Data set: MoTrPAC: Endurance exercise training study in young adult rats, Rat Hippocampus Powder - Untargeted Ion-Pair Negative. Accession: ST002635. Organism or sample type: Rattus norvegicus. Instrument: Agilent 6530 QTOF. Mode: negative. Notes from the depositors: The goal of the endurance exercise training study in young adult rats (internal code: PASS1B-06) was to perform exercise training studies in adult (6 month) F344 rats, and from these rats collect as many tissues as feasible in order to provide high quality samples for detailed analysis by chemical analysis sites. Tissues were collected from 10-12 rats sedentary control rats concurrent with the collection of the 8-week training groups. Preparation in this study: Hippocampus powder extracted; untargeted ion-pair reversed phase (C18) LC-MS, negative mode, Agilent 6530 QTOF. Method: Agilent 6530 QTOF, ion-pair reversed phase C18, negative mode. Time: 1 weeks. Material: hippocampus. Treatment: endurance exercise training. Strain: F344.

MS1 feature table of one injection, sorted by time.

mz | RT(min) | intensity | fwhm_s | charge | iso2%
806.050 | 13.77 | 2.0e3 | 35 | - | -
835.569 | 13.77 | 2.0e3 | 5 | - | -
748.056 | 13.77 | 1.9e3 | 14 | - | -
782.480 | 13.77 | 1.9e3 | 8 | 1 | -
587.010 | 13.77 | 1.7e3 | 10 | - | -
885.053 | 13.77 | 1.6e3 | 9 | - | -
788.057 | 13.77 | 1.6e3 | 16 | - | -
567.391 | 13.77 | 1.5e3 | 4 | - | -
890.052 | 13.77 | 1.5e3 | 6 | - | -
750.051 | 13.77 | 1.5e3 | 10 | - | -
832.591 | 13.77 | 1.4e3 | 4 | - | -
850.057 | 13.77 | 1.3e3 | 13 | - | -
722.037 | 13.77 | 1.3e3 | 12 | - | -
884.070 | 13.77 | 1.3e3 | 32 | - | -
625.025 | 13.77 | 1.2e3 | 9 | - | -
926.074 | 13.77 | 1.1e3 | 11 | - | -
717.033 | 13.79 | 2.2e3 | 10 | - | -
995.658 | 13.79 | 1.7e3 | 4 | - | -
830.058 | 13.79 | 1.6e3 | 38 | - | -
736.043 | 13.79 | 1.6e3 | 17 | - | -
919.062 | 13.79 | 1.3e3 | 13 | - | -
814.063 | 13.79 | 1.3e3 | 7 | - | -
904.068 | 13.79 | 1.2e3 | 18 | - | -
609.009 | 13.79 | 1.2e3 | 8 | - | -
936.063 | 13.79 | 1.1e3 | 6 | - | -
862.052 | 13.79 | 1.1e3 | 10 | - | -
771.048 | 13.81 | 2.7e3 | 30 | - | -
807.054 | 13.81 | 1.9e3 | 9 | - | -
796.042 | 13.81 | 1.8e3 | 24 | - | -
802.054 | 13.81 | 1.7e3 | 17 | - | -
832.070 | 13.81 | 1.4e3 | 18 | - | -
712.412 | 13.81 | 1.3e3 | 7 | - | -
862.076 | 13.81 | 1.3e3 | 8 | - | -
884.050 | 13.81 | 1.2e3 | 11 | - | -
913.068 | 13.81 | 1.2e3 | 7 | 1 | -
1123.003 | 13.82 | 2.0e3 | 26 | - | -
786.061 | 13.82 | 1.7e3 | 18 | - | -
870.056 | 13.82 | 1.5e3 | 23 | - | -
672.054 | 13.82 | 1.3e3 | 11 | - | -
878.065 | 13.82 | 1.3e3 | 25 | - | -
892.078 | 13.82 | 1.1e3 | 8 | - | -
843.049 | 13.84 | 2.1e3 | 8 | - | -
721.037 | 13.84 | 1.6e3 | 12 | - | -
693.026 | 13.84 | 1.5e3 | 7 | - | -
912.074 | 13.84 | 1.2e3 | 10 | - | -
739.038 | 13.85 | 2.2e3 | 11 | 1 | -
822.056 | 13.85 | 1.7e3 | 8 | - | -
859.045 | 13.85 | 1.3e3 | 17 | - | -
876.075 | 13.85 | 1.3e3 | 11 | - | -
496.310 | 13.87 | 1.9e3 | 20 | 1 | -
856.059 | 13.87 | 1.5e3 | 19 | - | -
287.122 | 13.87 | 1.5e3 | 4 | - | -
493.333 | 13.87 | 1.1e3 | 10 | - | -
595.996 | 13.87 | 1.1e3 | 11 | - | -
1167.043 | 13.87 | 1.1e3 | 8 | - | -
473.218 | 13.89 | 2.8e3 | 12 | - | -
689.023 | 13.89 | 1.3e3 | 8 | - | -
700.046 | 13.89 | 1.2e3 | 8 | - | -
716.037 | 13.89 | 1.2e3 | 12 | - | -
514.358 | 13.89 | 1.2e3 | 6 | - | -
860.061 | 13.90 | 1.6e3 | 12 | - | -
841.062 | 13.90 | 1.5e3 | 8 | - | -
845.048 | 13.90 | 1.5e3 | 4 | - | -
698.036 | 13.90 | 1.5e3 | 12 | - | -
764.029 | 13.90 | 1.4e3 | 16 | - | -
874.053 | 13.90 | 1.3e3 | 9 | - | -
864.065 | 13.90 | 1.3e3 | 11 | - | -
872.064 | 13.90 | 1.3e3 | 33 | - | -
665.021 | 13.90 | 1.2e3 | 12 | - | -
1005.033 | 13.90 | 1.1e3 | 10 | - | -
367.212 | 13.92 | 4.5e3 | 7 | - | -
768.044 | 13.92 | 1.7e3 | 12 | - | -
858.060 | 13.92 | 1.6e3 | 10 | - | -
426.261 | 13.92 | 1.5e3 | 6 | - | -
713.024 | 13.92 | 1.5e3 | 8 | - | -
1047.042 | 13.92 | 1.4e3 | 16 | - | -
744.034 | 13.92 | 1.3e3 | 5 | - | -
798.052 | 13.92 | 1.3e3 | 10 | - | -
766.043 | 13.92 | 1.3e3 | 6 | - | -
752.040 | 13.92 | 1.3e3 | 13 | - | -
955.049 | 13.92 | 1.2e3 | 19 | - | -
905.041 | 13.92 | 1.2e3 | 8 | - | -
853.051 | 13.92 | 1.1e3 | 8 | - | -
835.053 | 13.95 | 1.5e3 | 9 | - | -
815.044 | 13.95 | 1.4e3 | 8 | - | -
996.741 | 13.97 | 4.6e3 | 66 | - | -
745.032 | 13.97 | 1.7e3 | 11 | - | -
673.018 | 13.97 | 1.3e3 | 7 | - | -
1091.044 | 13.97 | 1.3e3 | 15 | - | -
1053.057 | 13.97 | 1.2e3 | 12 | - | -
474.979 | 13.97 | 1.1e3 | 25 | - | -
1101.065 | 13.97 | 1.1e3 | 8 | - | -
411.250 | 13.99 | 3.5e3 | 7 | - | -
766.053 | 13.99 | 1.4e3 | 9 | - | -
1057.047 | 13.99 | 1.3e3 | 6 | - | -
783.037 | 13.99 | 1.3e3 | 9 | - | -
683.020 | 13.99 | 1.3e3 | 8 | - | -
765.027 | 13.99 | 1.3e3 | 8 | - | -
473.221 | 14.00 | 3.1e3 | 26 | 1 | -
1085.065 | 14.00 | 1.7e3 | 9 | - | -
1107.059 | 14.00 | 1.6e3 | 10 | - | -
800.060 | 14.00 | 1.4e3 | 13 | - | -
1175.049 | 14.00 | 1.3e3 | 9 | 1 | -
731.022 | 14.00 | 1.2e3 | 5 | - | -
709.017 | 14.00 | 1.2e3 | 8 | - | -
880.064 | 14.00 | 1.2e3 | 4 | - | -
390.001 | 14.00 | 1.1e3 | 17 | - | -
732.038 | 14.00 | 1.1e3 | 9 | - | -
1165.053 | 14.02 | 1.9e3 | 28 | - | -
985.015 | 14.02 | 1.8e3 | 6 | - | -
479.265 | 14.02 | 1.7e3 | 4 | - | -
1033.050 | 14.02 | 1.5e3 | 10 | - | -
401.338 | 14.02 | 1.3e3 | 5 | - | -
1051.043 | 14.02 | 1.2e3 | 5 | - | -
772.041 | 14.02 | 1.2e3 | 13 | - | -
957.031 | 14.02 | 1.1e3 | 13 | - | -
1009.032 | 14.02 | 1.1e3 | 17 | - | -
486.876 | 14.04 | 2.6e3 | 66 | - | -
1163.054 | 14.04 | 1.9e3 | 22 | - | -
1031.049 | 14.04 | 1.4e3 | 7 | - | -
1103.057 | 14.04 | 1.3e3 | 13 | - | -
1170.060 | 14.04 | 1.2e3 | 7 | - | -
1076.058 | 14.04 | 1.2e3 | 7 | - | -
780.046 | 14.04 | 1.1e3 | 15 | - | -
471.263 | 14.05 | 4.0e3 | 21 | - | -
1175.065 | 14.05 | 1.5e3 | 15 | - | -
1077.055 | 14.05 | 1.4e3 | 17 | - | -
1003.045 | 14.05 | 1.3e3 | 11 | - | -
554.007 | 14.05 | 1.2e3 | 12 | - | -
989.042 | 14.05 | 1.1e3 | 12 | - | -
826.786 | 14.07 | 4.4e3 | 69 | - | -
1081.718 | 14.07 | 4.0e3 | 45 | - | -
953.047 | 14.07 | 2.3e3 | 55 | - | -
1069.048 | 14.07 | 1.7e3 | 20 | 1 | -
1141.063 | 14.07 | 1.6e3 | 15 | - | -
995.039 | 14.07 | 1.2e3 | 20 | - | -
832.055 | 14.07 | 1.1e3 | 7 | - | -
1099.037 | 14.09 | 1.6e3 | 4 | - | -
995.023 | 14.09 | 1.4e3 | 8 | - | -
966.041 | 14.09 | 1.2e3 | 11 | - | -
1150.046 | 14.10 | 1.2e3 | 14 | - | -
1148.035 | 14.10 | 1.2e3 | 7 | - | -
944.038 | 14.10 | 1.1e3 | 12 | - | -
1116.038 | 14.10 | 1.1e3 | 8 | - | -
263.132 | 14.12 | 2.4e3 | 12 | - | -
1157.057 | 14.12 | 2.2e3 | 16 | - | -
1103.040 | 14.12 | 2.0e3 | 9 | - | -
1139.056 | 14.12 | 1.7e3 | 22 | - | -
1043.044 | 14.12 | 1.7e3 | 14 | - | -
1100.069 | 14.12 | 1.4e3 | 11 | - | -
407.265 | 14.12 | 1.2e3 | 16 | - | -
955.030 | 14.12 | 1.1e3 | 15 | - | -
971.029 | 14.12 | 1.1e3 | 13 | - | -
933.024 | 14.12 | 1.1e3 | 10 | - | -
978.042 | 14.12 | 1.1e3 | 8 | - | -
472.257 | 14.14 | 2.0e3 | 21 | - | -
1173.027 | 14.14 | 2.0e3 | 22 | - | -
1013.027 | 14.14 | 1.5e3 | 8 | - | -
989.014 | 14.14 | 1.3e3 | 25 | - | -
391.289 | 14.15 | 2.4e3 | 23 | - | -
1121.039 | 14.15 | 1.9e3 | 6 | - | -
1191.060 | 14.15 | 1.8e3 | 12 | - | -
1169.059 | 14.15 | 1.8e3 | 16 | - | -
1110.048 | 14.15 | 1.6e3 | 10 | - | -
527.336 | 14.15 | 1.5e3 | 14 | - | -
997.030 | 14.15 | 1.5e3 | 15 | - | -
1095.048 | 14.15 | 1.3e3 | 19 | - | -
141.016 | 14.15 | 1.3e3 | 11 | - | -
1045.048 | 14.15 | 1.3e3 | 6 | - | -
1038.025 | 14.17 | 2.5e3 | 26 | 1 | -
1131.053 | 14.17 | 2.3e3 | 17 | - | -
1167.057 | 14.17 | 2.1e3 | 27 | - | -
1151.051 | 14.17 | 1.9e3 | 24 | - | -
1154.063 | 14.17 | 1.9e3 | 9 | 1 | -
1133.058 | 14.17 | 1.9e3 | 16 | - | -
1071.047 | 14.17 | 1.7e3 | 17 | 1 | 102
982.034 | 14.17 | 1.6e3 | 6 | - | -
1108.063 | 14.17 | 1.6e3 | 10 | - | -
1015.030 | 14.17 | 1.5e3 | 15 | - | -
919.041 | 14.17 | 1.4e3 | 20 | - | -
1056.056 | 14.17 | 1.4e3 | 9 | - | -
959.032 | 14.17 | 1.4e3 | 4 | - | -
1050.067 | 14.17 | 1.4e3 | 12 | - | -
1019.047 | 14.17 | 1.3e3 | 19 | - | -
1148.073 | 14.17 | 1.3e3 | 6 | - | -
1068.071 | 14.17 | 1.3e3 | 15 | - | -
970.049 | 14.17 | 1.1e3 | 8 | - | -
467.287 | 14.19 | 3.7e3 | 20 | - | -
529.351 | 14.19 | 2.8e3 | 4 | - | -
389.309 | 14.19 | 2.7e3 | 13 | - | -
1197.051 | 14.19 | 2.2e3 | 13 | - | -
1141.045 | 14.19 | 2.2e3 | 4 | - | -
1125.049 | 14.19 | 2.2e3 | 16 | - | -
1111.054 | 14.19 | 2.1e3 | 22 | - | -
544.279 | 14.19 | 2.1e3 | 20 | - | -
1135.053 | 14.19 | 2.0e3 | 6 | 1 | 98
1149.049 | 14.19 | 1.9e3 | 10 | - | -
1113.051 | 14.19 | 1.8e3 | 27 | 1 | -
1177.062 | 14.19 | 1.8e3 | 17 | - | -
1160.070 | 14.19 | 1.6e3 | 12 | - | -
1051.051 | 14.19 | 1.6e3 | 6 | - | -
1054.050 | 14.19 | 1.5e3 | 4 | - | -
1080.061 | 14.19 | 1.5e3 | 20 | - | -
1096.066 | 14.19 | 1.4e3 | 8 | - | -
1028.058 | 14.19 | 1.4e3 | 9 | - | -
1007.041 | 14.19 | 1.3e3 | 22 | - | -
1000.053 | 14.19 | 1.3e3 | 9 | - | -
1047.042 | 14.19 | 1.3e3 | 5 | - | -
1166.075 | 14.19 | 1.3e3 | 14 | - | -
1026.077 | 14.19 | 1.2e3 | 7 | - | -
946.047 | 14.19 | 1.2e3 | 12 | - | -
915.011 | 14.19 | 1.1e3 | 11 | - | -
952.039 | 14.19 | 1.1e3 | 18 | - | -
1166.696 | 14.20 | 4.0e3 | 25 | - | -
572.310 | 14.20 | 2.4e3 | 14 | 1 | 36
1123.032 | 14.20 | 2.3e3 | 18 | - | -
1083.040 | 14.20 | 2.0e3 | 12 | 1 | -
1196.068 | 14.20 | 2.0e3 | 16 | - | -
1193.049 | 14.20 | 2.0e3 | 10 | - | -
468.286 | 14.20 | 2.0e3 | 6 | - | -
1189.053 | 14.20 | 1.9e3 | 9 | - | -
1195.050 | 14.20 | 1.8e3 | 24 | - | -
1161.054 | 14.20 | 1.7e3 | 21 | - | -
1127.057 | 14.20 | 1.7e3 | 6 | - | -
1120.063 | 14.20 | 1.6e3 | 15 | - | -
1188.072 | 14.20 | 1.6e3 | 16 | - | -
1048.046 | 14.20 | 1.6e3 | 5 | 1 | -
1078.056 | 14.20 | 1.5e3 | 7 | - | -
1094.067 | 14.20 | 1.5e3 | 15 | - | -
992.047 | 14.20 | 1.5e3 | 7 | - | -
1147.051 | 14.20 | 1.5e3 | 12 | - | -
1150.070 | 14.20 | 1.4e3 | 13 | - | -
586.325 | 14.20 | 1.4e3 | 6 | - | -
1174.056 | 14.20 | 1.4e3 | 11 | - | -
1140.060 | 14.20 | 1.4e3 | 12 | - | -
1082.047 | 14.20 | 1.3e3 | 11 | - | -
1001.032 | 14.20 | 1.3e3 | 14 | - | -
112.986 | 14.22 | 2.0e3 | 21 | - | -
1153.051 | 14.22 | 1.7e3 | 28 | - | -
1172.062 | 14.22 | 1.7e3 | 27 | - | -
1055.041 | 14.22 | 1.7e3 | 27 | - | -
1086.047 | 14.22 | 1.7e3 | 12 | 1 | -
1014.029 | 14.22 | 1.7e3 | 8 | - | -
1176.062 | 14.22 | 1.5e3 | 13 | - | -
717.411 | 14.22 | 1.5e3 | 9 | - | -
975.052 | 14.22 | 1.2e3 | 18 | - | -
943.028 | 14.22 | 1.1e3 | 9 | - | -
1169.030 | 14.24 | 2.4e3 | 25 | - | -
1096.041 | 14.24 | 1.9e3 | 8 | - | -
1121.048 | 14.24 | 1.8e3 | 7 | - | -
957.025 | 14.24 | 1.2e3 | 15 | - | -
467.277 | 14.25 | 3.1e3 | 16 | - | -
1175.022 | 14.25 | 2.1e3 | 22 | - | -
1109.020 | 14.25 | 2.0e3 | 8 | - | -
1177.042 | 14.25 | 2.0e3 | 8 | - | -
1195.026 | 14.25 | 1.9e3 | 22 | - | -
1082.023 | 14.25 | 1.8e3 | 17 | - | -
991.015 | 14.25 | 1.7e3 | 8 | - | -
387.016 | 14.25 | 1.6e3 | 11 | - | -
640.387 | 14.25 | 1.5e3 | 5 | - | -
1004.023 | 14.25 | 1.5e3 | 18 | - | -
1003.021 | 14.25 | 1.3e3 | 16 | - | -
1081.694 | 14.27 | 4.5e3 | 8 | - | -
656.816 | 14.27 | 3.7e3 | 24 | - | -
1171.020 | 14.27 | 2.1e3 | 17 | - | -
1122.999 | 14.27 | 2.1e3 | 21 | - | -
1133.026 | 14.27 | 2.1e3 | 21 | - | -
1085.035 | 14.27 | 2.0e3 | 13 | - | -
1103.014 | 14.27 | 2.0e3 | 18 | - | -
434.278 | 14.27 | 2.0e3 | 7 | - | -
1087.019 | 14.27 | 1.9e3 | 20 | 1 | 94
1135.033 | 14.27 | 1.9e3 | 8 | - | -
1065.011 | 14.27 | 1.9e3 | 12 | - | -
1155.023 | 14.27 | 1.8e3 | 8 | - | -
1024.038 | 14.27 | 1.6e3 | 18 | - | -
1111.023 | 14.27 | 1.6e3 | 20 | - | -
1074.040 | 14.27 | 1.5e3 | 9 | - | -
977.012 | 14.27 | 1.5e3 | 7 | 1 | 86
1021.021 | 14.27 | 1.4e3 | 10 | - | -
997.000 | 14.27 | 1.4e3 | 14 | - | -
995.008 | 14.27 | 1.3e3 | 16 | - | -
540.363 | 14.27 | 1.2e3 | 5 | - | -
469.277 | 14.27 | 1.2e3 | 8 | - | -
971.001 | 14.27 | 1.1e3 | 13 | - | -
1116.055 | 14.29 | 2.1e3 | 7 | - | -
1124.056 | 14.29 | 2.0e3 | 11 | - | -
1119.047 | 14.29 | 2.0e3 | 24 | - | -
1100.042 | 14.29 | 1.8e3 | 13 | 1 | 90
1107.038 | 14.29 | 1.7e3 | 13 | - | -
1037.033 | 14.29 | 1.6e3 | 7 | - | -
954.048 | 14.29 | 1.6e3 | 18 | - | -
1009.036 | 14.29 | 1.5e3 | 11 | 1 | -
1097.040 | 14.29 | 1.5e3 | 11 | - | -
1008.039 | 14.29 | 1.4e3 | 18 | - | -
986.049 | 14.29 | 1.4e3 | 13 | - | -
1013.041 | 14.29 | 1.3e3 | 9 | - | -
926.043 | 14.29 | 1.2e3 | 10 | - | -
911.742 | 14.30 | 4.1e3 | 9 | - | -
741.790 | 14.30 | 4.0e3 | 22 | - | -
1040.019 | 14.30 | 2.7e3 | 32 | - | -
401.888 | 14.30 | 2.6e3 | 13 | - | -
1150.038 | 14.30 | 2.3e3 | 5 | - | -
468.273 | 14.30 | 2.3e3 | 12 | - | -
1141.023 | 14.30 | 2.2e3 | 8 | - | -
1185.025 | 14.30 | 2.2e3 | 10 | - | -
1066.021 | 14.30 | 2.2e3 | 9 | - | -
1052.008 | 14.30 | 2.1e3 | 11 | 1 | -
1137.024 | 14.30 | 2.1e3 | 9 | - | -
1163.020 | 14.30 | 2.1e3 | 17 | - | -
471.992 | 14.30 | 2.0e3 | 24 | - | -
1130.030 | 14.30 | 1.9e3 | 22 | - | -
1165.023 | 14.30 | 1.9e3 | 19 | - | -
1054.035 | 14.30 | 1.9e3 | 6 | - | -
998.019 | 14.30 | 1.8e3 | 25 | - | -
1035.016 | 14.30 | 1.8e3 | 7 | - | -
1091.012 | 14.30 | 1.8e3 | 25 | - | -
1118.038 | 14.30 | 1.7e3 | 22 | - | -
1147.015 | 14.30 | 1.7e3 | 8 | - | -
1057.012 | 14.30 | 1.7e3 | 20 | - | -
1022.034 | 14.30 | 1.6e3 | 8 | - | -
1044.029 | 14.30 | 1.6e3 | 13 | - | -
1026.038 | 14.30 | 1.5e3 | 10 | - | -
1058.035 | 14.30 | 1.4e3 | 11 | - | -
868.045 | 14.30 | 1.4e3 | 18 | - | -
1055.010 | 14.30 | 1.4e3 | 11 | - | -
1043.010 | 14.30 | 1.4e3 | 9 | - | -
992.015 | 14.30 | 1.4e3 | 18 | - | -
948.014 | 14.30 | 1.3e3 | 13 | - | -
1027.015 | 14.30 | 1.2e3 | 6 | - | -
1197.021 | 14.32 | 2.0e3 | 24 | 1 | -
1084.021 | 14.32 | 1.9e3 | 16 | - | -
1161.026 | 14.32 | 1.9e3 | 10 | - | -
1097.016 | 14.32 | 1.9e3 | 13 | - | -
1076.031 | 14.32 | 1.9e3 | 9 | 1 | 93
1157.018 | 14.32 | 1.8e3 | 14 | 1 | 93
1188.036 | 14.32 | 1.8e3 | 18 | 1 | -
1016.011 | 14.32 | 1.8e3 | 21 | - | -
1105.023 | 14.32 | 1.7e3 | 21 | - | -
132.920 | 14.32 | 1.7e3 | 17 | - | -
1126.033 | 14.32 | 1.7e3 | 20 | - | -
1008.015 | 14.32 | 1.7e3 | 18 | - | -
1131.015 | 14.32 | 1.7e3 | 26 | - | -
1051.018 | 14.32 | 1.6e3 | 20 | - | -
1039.005 | 14.32 | 1.6e3 | 10 | - | -
1092.037 | 14.32 | 1.6e3 | 9 | - | -
1083.023 | 14.32 | 1.5e3 | 7 | - | -
1047.019 | 14.32 | 1.5e3 | 8 | - | -
1019.011 | 14.32 | 1.5e3 | 17 | - | -
967.000 | 14.32 | 1.1e3 | 9 | - | -
990.037 | 14.34 | 1.8e3 | 17 | - | -
1190.055 | 14.34 | 1.7e3 | 18 | - | -
1128.039 | 14.34 | 1.6e3 | 10 | - | -
143.990 | 14.34 | 1.2e3 | 8 | - | -
1139.103 | 14.34 | 1.1e3 | 7 | - | -
484.266 | 14.35 | 3.8e3 | 25 | 1 | -
1114.896 | 14.35 | 2.7e3 | 9 | - | -
327.188 | 14.35 | 2.6e3 | 12 | - | -
1176.034 | 14.35 | 1.9e3 | 14 | - | -
1117.015 | 14.35 | 1.9e3 | 20 | - | -
1186.035 | 14.35 | 1.9e3 | 7 | - | -
1041.010 | 14.35 | 1.8e3 | 10 | - | -
1092.018 | 14.35 | 1.8e3 | 25 | - | -
1050.035 | 14.35 | 1.7e3 | 8 | - | -
1062.018 | 14.35 | 1.7e3 | 29 | - | -
1037.011 | 14.35 | 1.6e3 | 11 | - | -
1048.024 | 14.35 | 1.6e3 | 9 | - | -
1036.025 | 14.35 | 1.6e3 | 21 | - | -
498.285 | 14.35 | 1.6e3 | 11 | - | -
1081.010 | 14.35 | 1.6e3 | 24 | - | -
1012.011 | 14.35 | 1.5e3 | 8 | 1 | -
1064.022 | 14.35 | 1.4e3 | 31 | - | -
975.006 | 14.35 | 1.4e3 | 15 | - | -
976.017 | 14.35 | 1.4e3 | 16 | - | -
984.987 | 14.35 | 1.3e3 | 6 | - | -
1006.020 | 14.35 | 1.3e3 | 8 | - | -
309.145 | 14.35 | 1.2e3 | 13 | - | -
1033.006 | 14.35 | 1.2e3 | 11 | - | -
930.023 | 14.35 | 1.2e3 | 14 | - | -
933.007 | 14.35 | 1.1e3 | 8 | - | -
520.067 | 14.37 | 4.6e3 | 7 | - | -
605.042 | 14.37 | 4.2e3 | 7 | - | -
774.993 | 14.37 | 3.9e3 | 7 | 1 | -
859.973 | 14.37 | 2.9e3 | 7 | - | -
1029.923 | 14.37 | 2.5e3 | 6 | - | -
1142.030 | 14.37 | 2.2e3 | 20 | - | -
1098.031 | 14.37 | 2.1e3 | 16 | - | -
1138.032 | 14.37 | 2.0e3 | 16 | 1 | -
970.008 | 14.37 | 1.9e3 | 8 | - | -
1071.016 | 14.37 | 1.8e3 | 21 | 1 | -
1032.015 | 14.37 | 1.8e3 | 5 | - | -
1068.031 | 14.37 | 1.7e3 | 15 | - | -
1028.023 | 14.37 | 1.6e3 | 14 | - | -
1046.021 | 14.37 | 1.6e3 | 9 | - | -
542.303 | 14.37 | 1.5e3 | 21 | - | -
1009.003 | 14.37 | 1.4e3 | 11 | - | -
389.990 | 14.37 | 1.2e3 | 9 | - | -
1166.030 | 14.39 | 2.4e3 | 27 | - | -
585.278 | 14.39 | 2.1e3 | 6 | - | -
1128.021 | 14.39 | 2.0e3 | 26 | 1 | -
1154.028 | 14.39 | 1.9e3 | 8 | - | -
